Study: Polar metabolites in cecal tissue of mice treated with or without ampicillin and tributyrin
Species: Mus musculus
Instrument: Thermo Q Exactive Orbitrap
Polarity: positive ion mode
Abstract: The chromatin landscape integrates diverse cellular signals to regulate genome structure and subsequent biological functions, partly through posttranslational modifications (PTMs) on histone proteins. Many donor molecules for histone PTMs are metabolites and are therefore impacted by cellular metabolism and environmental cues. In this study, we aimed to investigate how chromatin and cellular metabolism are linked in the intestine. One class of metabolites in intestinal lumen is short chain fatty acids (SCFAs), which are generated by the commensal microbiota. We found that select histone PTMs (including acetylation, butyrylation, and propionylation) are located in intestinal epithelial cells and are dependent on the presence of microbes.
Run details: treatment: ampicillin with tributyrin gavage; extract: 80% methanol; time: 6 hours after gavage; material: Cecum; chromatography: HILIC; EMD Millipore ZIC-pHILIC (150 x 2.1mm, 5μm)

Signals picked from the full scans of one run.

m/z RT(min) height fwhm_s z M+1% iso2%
581.308 2.86 4.7e5 7 - - -
579.292 2.86 4.5e5 7 - - -
599.318 2.86 4.0e5 7 - - -
603.293 2.86 3.4e5 5 - - -
734.271 2.86 3.2e5 9 - - -
753.447 2.86 3.1e5 9 - - -
584.373 2.86 1.8e5 7 - - -
236.095 2.88 7.1e5 7 1 9 -
198.053 2.88 6.0e5 31 - - -
288.217 2.88 5.4e5 7 - - -
181.026 2.88 4.9e5 33 - - -
324.138 2.88 4.7e5 7 - - -
160.043 2.88 4.6e5 9 - - -
316.248 2.88 4.4e5 7 1 14 -
244.191 2.88 4.3e5 9 1 11 -
423.362 2.88 3.0e5 9 - - -
218.085 2.88 2.8e5 9 - - -
330.264 2.88 2.7e5 7 - - -
226.180 2.88 2.3e5 9 - - -
416.337 2.88 2.3e5 7 - - -
124.087 2.88 2.3e5 9 - - -
402.285 2.88 2.3e5 7 - - -
362.254 2.88 2.2e5 7 - - -
326.378 2.88 2.0e5 7 - - -
208.154 2.88 1.9e5 7 - - -
314.232 2.88 1.8e5 7 - - -
342.264 2.88 1.8e5 7 - - -
407.239 2.88 1.8e5 7 - - -
174.112 2.88 1.7e5 12 - - -
207.138 2.88 1.5e5 9 - - -
400.269 2.88 1.5e5 7 - - -
258.243 2.88 1.4e5 5 - - -
206.139 2.88 1.4e5 9 - - -
302.196 2.88 1.4e5 5 - - -
247.167 2.88 1.4e5 9 - - -
384.275 2.88 1.3e5 7 - - -
386.290 2.88 1.3e5 5 - - -
428.300 2.88 1.2e5 7 - - -
216.159 2.88 1.2e5 7 - - -
299.149 2.88 1.2e5 7 - - -
332.243 2.88 1.1e5 7 - - -
222.053 2.88 1.0e5 20 - - -
388.305 2.88 9.9e4 9 - - -
353.174 2.88 9.8e4 5 - - -
231.170 2.88 9.6e4 9 - - -
414.322 2.88 9.3e4 7 - - -
206.085 2.88 9.1e4 9 - - -
314.181 2.88 9.0e4 5 - - -
360.275 2.88 8.9e4 7 - - -
198.149 2.88 8.9e4 7 - - -
209.081 2.88 8.8e4 11 - - -
309.206 2.88 8.5e4 27 - - -
337.274 2.88 8.2e4 7 - - -
227.175 2.88 7.6e4 9 - - -
186.058 2.88 7.5e4 31 - - -
286.201 2.88 7.4e4 7 - - -
410.290 2.88 7.3e4 7 - - -
339.107 2.88 7.2e4 16 - - -
293.211 2.88 7.1e4 9 - - -
127.039 2.88 6.9e4 16 - - -
667.297 2.89 8.3e5 9 1 26 -
601.334 2.89 5.8e5 9 - - -
583.325 2.89 5.5e5 9 - - -
452.313 2.89 5.4e5 9 - - -
597.303 2.89 5.3e5 7 - - -
599.394 2.89 5.3e5 7 - - -
476.277 2.89 5.2e5 7 - - -
538.423 2.89 4.5e5 11 - - -
699.226 2.89 3.9e5 7 - - -
553.294 2.89 3.8e5 7 - - -
536.371 2.89 3.1e5 11 - - -
555.292 2.89 3.0e5 5 - - -
690.338 2.89 2.9e5 7 - - -
573.303 2.89 2.8e5 7 - - -
474.378 2.89 2.3e5 7 - - -
567.403 2.89 2.3e5 9 - - -
506.324 2.89 2.0e5 7 - - -
239.139 2.91 6.3e5 9 1 11 -
192.069 2.91 5.5e5 14 - - -
202.180 2.91 4.9e5 11 1 9 -
255.065 2.91 4.4e5 25 - - -
213.123 2.91 2.1e5 9 - - -
368.352 2.91 1.4e5 9 - - -
209.154 2.91 1.2e5 9 - - -
366.337 2.91 1.1e5 11 - - -
318.300 2.91 8.5e4 11 - - -
168.102 2.91 6.8e4 7 - - -
258.170 2.91 6.8e4 7 - - -
556.342 2.92 8.4e5 7 1 37 -
572.337 2.92 6.9e5 7 - - -
441.373 2.92 6.2e5 11 - - -
574.352 2.92 6.2e5 9 - - -
566.454 2.92 5.7e5 12 - - -
814.556 2.92 2.8e5 11 - - -
815.633 2.92 2.6e5 13 - - -
748.612 2.92 2.0e5 13 - - -
562.330 2.92 1.7e5 9 - - -
332.331 2.94 1.4e5 14 - - -
161.092 2.94 9.9e4 42 - - -
204.087 2.94 9.3e4 13 - - -
